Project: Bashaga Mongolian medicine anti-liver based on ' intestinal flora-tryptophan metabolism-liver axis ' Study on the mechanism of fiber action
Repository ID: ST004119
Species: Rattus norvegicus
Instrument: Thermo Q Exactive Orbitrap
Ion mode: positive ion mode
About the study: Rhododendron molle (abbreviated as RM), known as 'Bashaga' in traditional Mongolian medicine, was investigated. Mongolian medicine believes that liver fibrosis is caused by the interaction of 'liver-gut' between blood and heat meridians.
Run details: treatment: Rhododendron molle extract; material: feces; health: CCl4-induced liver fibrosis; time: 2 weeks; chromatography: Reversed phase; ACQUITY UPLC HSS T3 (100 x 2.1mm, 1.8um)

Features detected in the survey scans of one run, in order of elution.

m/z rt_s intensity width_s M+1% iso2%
309.2787 318 2.7e5 11 - -
121.0287 318 1.9e5 11 - -
517.3158 320 2.5e6 11 34 -
122.5474 320 1.9e6 56 - -
228.1959 320 1.6e6 11 - -
471.3101 320 1.6e6 26 35 -
499.3039 320 1.6e6 28 41 -
311.6981 320 1.1e6 11 40 -
207.1744 320 1.0e6 9 - -
453.3000 320 1.0e6 22 35 -
193.1588 320 7.5e5 19 - -
250.1777 320 5.9e5 9 - -
441.2824 320 4.3e5 15 - -
395.3309 320 3.8e5 15 - -
413.3416 320 3.5e5 15 - -
284.6566 320 3.3e5 24 - -
102.0918 320 3.2e5 80 - -
467.2781 320 2.8e5 20 - -
332.6853 320 2.4e5 9 - -
137.0962 320 2.1e5 30 - -
588.4309 320 1.9e5 9 - -
130.9666 320 1.8e5 48 - -
433.3311 322 2.0e6 11 25 53
280.2634 322 2.0e6 22 19 -
298.2740 322 1.8e6 13 - -
353.2300 322 1.8e6 17 22 -
295.2266 322 1.7e6 15 21 -
286.2740 322 1.6e6 11 14 -
363.3002 322 1.4e6 15 - -
383.2402 322 1.3e6 9 - -
489.3573 322 1.2e6 13 38 -
467.3150 322 9.2e5 26 40 -
505.2971 322 6.5e5 17 - -
325.6955 322 6.1e5 9 39 -
688.3741 322 4.4e5 13 - -
259.2055 322 3.7e5 13 - -
307.2268 322 3.6e5 9 - -
191.1794 322 2.8e5 11 - -
421.3466 322 2.6e5 15 - -
185.0234 322 2.0e5 30 - -
239.1642 322 1.9e5 33 - -
277.2161 324 2.5e6 11 18 -
277.6670 324 1.1e6 13 32 -
441.3001 324 9.8e5 107 - -
272.2583 324 5.6e5 9 - -
474.3573 324 3.5e5 13 - -
693.3296 324 3.5e5 11 - -
200.2281 324 3.3e5 52 - -
164.0669 324 3.3e5 52 - -
312.2897 324 3.2e5 19 - -
115.0159 324 3.2e5 41 - -
239.1431 324 2.5e5 13 - -
208.0394 324 2.4e5 30 - -
516.3371 324 1.8e5 17 - -
186.9811 324 1.8e5 26 - -
404.3269 327 1.2e6 13 - -
412.2541 327 1.2e6 11 - -
242.2840 327 7.3e5 15 - -
310.2741 327 4.7e5 9 - -
223.9884 327 4.0e5 54 - -
486.3538 327 3.5e5 9 - -
143.9969 327 3.4e5 56 - -
132.5313 327 2.3e5 41 - -
409.3459 327 1.9e5 22 - -
141.9834 329 1.3e6 56 - -
359.3258 329 9.1e5 9 - -
245.1899 329 4.4e5 15 - -
412.2914 329 4.1e5 22 - -
401.2296 329 4.0e5 19 - -
172.9564 329 3.8e5 52 - -
149.9529 329 3.5e5 54 - -
244.2270 329 2.5e5 50 - -
371.3261 331 1.6e6 23 25 -
461.3622 331 1.6e6 11 34 -
416.3142 331 1.4e6 9 - -
432.7864 331 1.2e6 6 - -
324.2017 331 1.1e6 11 - -
190.9793 331 1.0e6 53 - -
484.3628 331 9.7e5 9 - -
219.1743 331 9.7e5 19 - -
529.2725 331 9.2e5 6 - -
531.2732 331 8.2e5 11 - -
393.3083 331 7.0e5 17 - -
184.9856 331 6.9e5 30 - -
107.0858 331 6.7e5 13 - -
217.1587 331 6.4e5 15 - -
451.3182 331 6.0e5 11 - -
105.0697 331 5.9e5 17 - -
109.1012 331 5.7e5 9 - -
428.3243 331 4.9e5 13 - -
289.1797 331 4.9e5 17 - -
192.9764 331 4.9e5 60 - -
412.2330 331 4.8e5 13 - -
194.9751 331 4.3e5 38 - -
233.1900 331 4.3e5 22 - -
581.3654 331 3.4e5 19 - -
113.0171 331 3.2e5 54 - -
437.3027 333 1.4e6 15 27 -
223.1327 333 1.4e6 9 - -
419.2909 333 7.9e5 9 - -
329.1573 333 6.6e5 9 - -
462.3028 333 5.6e5 9 - -
547.3236 333 4.5e5 6 - -
419.2403 333 2.8e5 19 - -
102.5329 333 2.6e5 35 - -
514.3220 335 1.5e6 10 - -
301.2930 335 1.5e6 11 - -
531.3657 335 1.2e6 36 33 -
533.3447 335 1.1e6 25 32 -
258.2790 335 9.8e5 6 - -
424.3898 335 8.7e5 9 - -
414.3085 335 6.4e5 9 - -
403.2470 335 6.3e5 28 - -
313.3207 335 5.7e5 8 - -
162.0549 335 4.8e5 25 - -
252.2685 335 4.8e5 8 - -
497.3237 337 2.5e6 13 36 -
487.3039 337 2.1e6 19 39 -
131.0856 337 1.9e6 10 - -
357.2359 337 1.6e6 8 - -
175.1117 337 1.4e6 13 - -
787.5173 337 1.3e6 8 - -
255.2106 337 1.1e6 10 - -
517.3504 337 1.1e6 13 - -
620.3176 337 1.1e6 10 - -
491.3126 337 9.9e5 10 - -
473.2886 337 9.8e5 21 - -
357.2289 337 9.5e5 15 - -
483.3088 337 9.2e5 13 - -
205.1587 337 8.5e5 13 - -
179.1066 337 8.4e5 10 - -
543.3284 337 8.4e5 10 - -
515.3342 337 8.3e5 28 - -
519.2769 337 7.8e5 8 - -
161.0962 337 7.8e5 19 - -
519.3653 337 7.5e5 19 - -
517.2934 337 7.5e5 15 - -
503.2773 337 7.4e5 10 - -
533.3077 337 7.3e5 6 - -
482.3469 337 7.2e5 13 - -
525.3183 337 6.8e5 15 - -
297.2423 337 6.3e5 17 - -
487.2369 337 5.6e5 13 - -
443.2774 337 4.0e5 17 - -
421.2568 337 3.6e5 10 - -
572.3988 337 3.3e5 17 - -
123.0806 337 2.5e5 34 - -
249.1848 339 2.6e6 10 - -
297.2572 339 2.5e6 8 - -
488.2455 339 2.4e6 8 15 69
193.1224 339 2.3e6 8 - -
187.1480 339 2.2e6 8 - -
209.1535 339 2.2e6 8 - -
107.0860 339 2.2e6 8 - -
823.5379 339 2.2e6 10 46 -
167.1067 339 2.2e6 8 - -
501.3189 339 2.1e6 19 44 -
599.4146 339 2.1e6 10 110 -
145.1012 339 2.1e6 13 - -
169.1223 339 2.1e6 10 - -
308.2945 339 1.9e6 8 - -
241.1948 339 1.9e6 8 - -
163.1117 339 1.8e6 8 - -
109.1016 339 1.8e6 6 - -
211.1480 339 1.8e6 8 - -
151.1118 339 1.8e6 10 - -
173.1325 339 1.7e6 10 - -
217.1949 339 1.7e6 10 - -
805.5273 339 1.6e6 8 52 -
628.9315 339 1.6e6 13 59 -
291.2316 339 1.6e6 10 - -
229.1586 339 1.6e6 19 - -
437.3373 339 1.5e6 10 - -
472.2737 339 1.5e6 10 - -
189.1274 339 1.5e6 8 - -
287.2002 339 1.5e6 10 - -
398.3054 339 1.5e6 10 - -
417.3357 339 1.5e6 17 - -
315.2320 339 1.5e6 8 - -
273.2210 339 1.4e6 8 - -
600.9332 339 1.3e6 8 - -
177.1274 339 1.3e6 10 - -
155.1066 339 1.2e6 13 - -
362.3263 339 1.2e6 8 - -
257.1896 339 1.2e6 8 - -
149.0961 339 1.1e6 10 - -
454.2623 339 1.1e6 10 - -
263.2005 339 1.0e6 13 - -
824.0388 339 9.8e5 13 103 -
447.3457 339 9.6e5 13 - -
415.2825 339 9.6e5 10 - -
445.2944 339 9.5e5 13 - -
157.1012 339 9.5e5 8 - -
223.1691 339 9.2e5 10 - -
816.0564 339 9.1e5 8 - -
143.0856 339 8.8e5 10 - -
469.2930 339 8.6e5 21 - -
123.1170 339 5.1e5 21 - -
117.0701 339 4.8e5 13 - -
679.4374 339 4.8e5 15 - -
535.3239 339 4.1e5 10 - -
225.1638 339 4.0e5 13 - -
183.1380 339 3.3e5 15 - -
455.2788 339 3.2e5 30 - -
227.1793 339 2.8e5 36 - -
357.4579 341 1.0e6 15 - -
529.3501 341 1.0e6 43 - -
245.2262 341 1.0e6 8 - -
801.5861 341 9.5e5 15 - -
394.2622 341 8.4e5 10 - -
243.1741 341 8.3e5 13 - -
153.0910 341 8.2e5 15 - -
165.0910 341 7.4e5 10 - -
171.1169 341 3.8e5 32 - -
513.3187 341 3.7e5 32 - -
529.3133 341 3.4e5 25 - -
495.3082 343 1.4e6 13 - -
399.3260 343 1.4e6 19 34 -
381.3153 343 9.0e5 15 - -
151.0353 343 8.3e5 38 - -
208.0603 343 4.2e5 17 - -
112.9788 343 4.0e5 140 - -
447.3199 345 2.6e6 6 - -
317.2475 345 1.8e6 8 - -
158.1540 345 1.7e6 8 - -
445.3308 345 1.1e6 23 - -
457.2956 345 8.1e5 25 - -
470.3836 345 5.6e5 19 - -
177.1638 348 2.6e6 13 - -
318.1593 348 1.9e6 8 36 -
305.1856 348 1.6e6 11 32 -
439.3565 348 1.1e6 13 - -
658.3270 348 4.6e5 13 - -
152.9950 348 3.6e5 30 - -
418.3396 348 3.5e5 28 - -
193.1588 348 3.4e5 8 - -
367.2460 348 3.3e5 15 - -
475.3048 348 2.5e5 28 - -
488.3732 350 1.5e6 11 28 -
330.3001 350 1.4e6 9 - -
432.3098 350 1.3e6 11 - -
470.3629 350 1.0e6 9 - -
248.1484 350 8.0e5 9 - -
293.1857 350 5.3e5 8 - -
593.3319 350 4.7e5 13 - -
751.3706 350 4.4e5 17 - -
755.4911 350 3.9e5 8 - -
463.2880 350 3.6e5 8 - -
116.0153 350 3.2e5 58 - -
531.2735 350 3.0e5 9 - -
225.1485 352 1.2e6 9 - -
317.6799 352 1.0e6 15 49 -
239.1430 352 9.2e5 9 - -
281.2112 352 5.0e5 11 - -
128.9510 352 4.6e5 86 - -
746.4156 352 4.5e5 17 38 -
513.3004 352 4.4e5 11 - -
277.6672 352 4.3e5 9 - -
110.5221 352 4.3e5 13 - -
405.2637 352 3.5e5 19 - -
505.3519 352 3.1e5 17 - -
379.2988 352 3.0e5 34 - -
313.2735 352 2.5e5 15 - -
285.2901 352 2.3e5 21 - -
421.3065 354 2.3e6 13 - -
558.3848 354 2.2e6 11 25 -
258.2791 354 1.0e6 11 - -
522.3575 354 8.7e5 9 39 -
102.5096 354 7.0e5 84 - -
563.3380 354 5.2e5 13 - -
383.3303 354 5.1e5 19 - -
470.2758 354 4.9e5 19 - -
171.0345 354 2.9e5 23 - -
201.9928 354 2.8e5 84 - -
407.2938 354 2.8e5 21 - -
318.6876 354 2.7e5 13 - -
383.2940 354 2.7e5 13 - -
541.3560 354 2.6e5 11 - -
199.9879 354 2.4e5 23 - -
158.0029 354 2.2e5 21 - -
229.2720 354 1.8e5 23 - -
437.3049 356 2.1e6 11 28 -
443.2884 356 2.1e6 11 28 -
413.2663 356 1.8e6 9 33 -
331.6774 356 1.4e6 11 47 -
327.2682 356 1.1e6 15 - -
448.3248 356 1.0e6 11 44 -
466.3351 356 6.1e5 23 - -
276.6591 356 4.7e5 15 40 -
465.3002 356 4.6e5 9 - -
309.2058 356 4.3e5 9 - -
171.9930 356 3.2e5 82 - -
419.2943 356 2.5e5 9 - -
301.2528 356 2.5e5 34 - -
185.0234 356 2.0e5 26 - -
549.3762 356 1.9e5 17 - -
375.2522 356 1.8e5 17 - -
277.1799 358 1.1e6 13 - -
403.2954 358 1.1e6 9 - -
414.2978 358 9.7e5 13 - -
470.2601 358 7.2e5 9 - -
537.3403 358 4.2e5 9 - -
262.1438 358 4.1e5 6 - -
247.1406 358 3.9e5 11 - -
318.2507 358 3.8e5 21 - -
104.0308 358 3.3e5 28 - -
302.1856 358 3.2e5 13 - -
330.2638 358 3.1e5 82 - -
423.2895 358 2.8e5 13 - -
162.9845 358 2.7e5 78 - -
360.2271 358 2.2e5 9 - -
284.3311 360 2.0e6 13 18 -
396.3108 360 1.7e6 9 - -
244.6379 360 1.3e6 11 - -
451.3203 360 1.3e6 21 34 -
356.2948 360 1.1e6 9 - -
316.3210 360 9.6e5 11 - -
107.0860 360 9.3e5 21 - -
235.6323 360 6.5e5 11 - -
475.2516 360 6.1e5 11 - -
556.3631 360 5.0e5 9 - -
388.3056 360 4.8e5 17 - -
392.3140 360 4.0e5 9 - -
150.0268 360 3.2e5 82 - -
263.1642 360 3.1e5 26 - -
385.2739 360 3.1e5 32 - -
554.4315 360 3.0e5 13 - -
158.9614 360 3.0e5 82 - -
399.2126 360 2.5e5 9 - -
124.0395 360 1.8e5 19 - -
226.1226 363 2.5e6 6 - -
337.2519 363 2.0e6 13 26 -
369.3475 363 1.1e6 11 - -
156.1204 363 9.0e5 75 - -
130.0081 363 4.3e5 82 - -
132.0809 363 4.0e5 13 - -
421.3452 363 3.0e5 26 - -
403.2839 363 2.8e5 13 - -
660.4519 363 2.8e5 9 - -
464.3202 363 2.2e5 21 - -
319.2424 363 1.9e5 15 - -
356.2793 365 1.3e6 9 - -
582.3422 365 1.3e6 6 40 -
572.3637 365 1.2e6 13 - -
261.2213 365 7.7e5 11 - -
302.2911 365 7.6e5 9 - -
324.6879 365 6.9e5 15 33 -
484.3631 365 6.8e5 9 - -
114.0175 365 5.9e5 73 - -
254.2842 365 5.2e5 11 - -
172.1696 365 4.9e5 13 - -
432.3196 365 4.2e5 15 - -
447.3094 365 3.9e5 17 - -
427.3570 365 3.8e5 21 - -
225.0295 365 2.8e5 17 - -
283.2422 365 2.7e5 32 - -
172.9565 365 2.5e5 26 - -
153.9934 365 2.0e5 21 - -
414.3088 365 1.9e5 11 - -
125.0381 365 1.7e5 21 - -
268.2634 367 2.2e6 11 - -
406.3430 367 1.4e6 11 - -
272.2947 367 1.0e6 17 - -
266.2841 367 8.5e5 11 - -
577.3186 367 5.8e5 15 - -
329.2472 367 5.4e5 11 - -
461.3623 367 3.7e5 11 - -
372.2617 367 2.9e5 24 - -
173.9818 367 2.4e5 75 - -
456.3552 367 2.2e5 19 - -
111.9848 367 1.9e5 26 - -
305.2101 367 1.9e5 11 - -
393.3084 369 2.3e6 11 28 -
243.2107 371 2.2e6 15 22 -
397.3101 371 1.6e6 19 23 -
369.2785 371 1.5e6 11 27 -
229.1951 371 1.1e6 19 22 -
195.1381 371 9.7e5 17 - -
513.3003 371 8.0e5 13 - -
382.2436 371 7.8e5 15 - -
415.2823 371 6.8e5 11 - -
263.2006 371 6.5e5 19 - -
492.3534 371 6.4e5 13 - -
181.1223 371 6.4e5 15 - -
513.3190 371 5.9e5 11 51 -
387.1989 371 3.8e5 11 - -
385.2372 371 3.8e5 9 - -
335.2194 371 3.6e5 23 - -
241.1949 371 3.4e5 17 - -
293.2475 371 2.9e5 24 - -
430.4041 371 2.1e5 9 - -
149.9529 371 2.0e5 69 - -
155.1067 371 1.8e5 15 - -
311.6980 373 2.0e6 11 46 -
484.2753 373 1.9e6 11 - -
175.1483 373 1.9e6 15 19 -
405.3149 373 1.7e6 11 - -
317.2474 373 1.6e6 11 - -
310.6902 373 1.5e6 11 - -
441.3715 373 1.1e6 9 - -
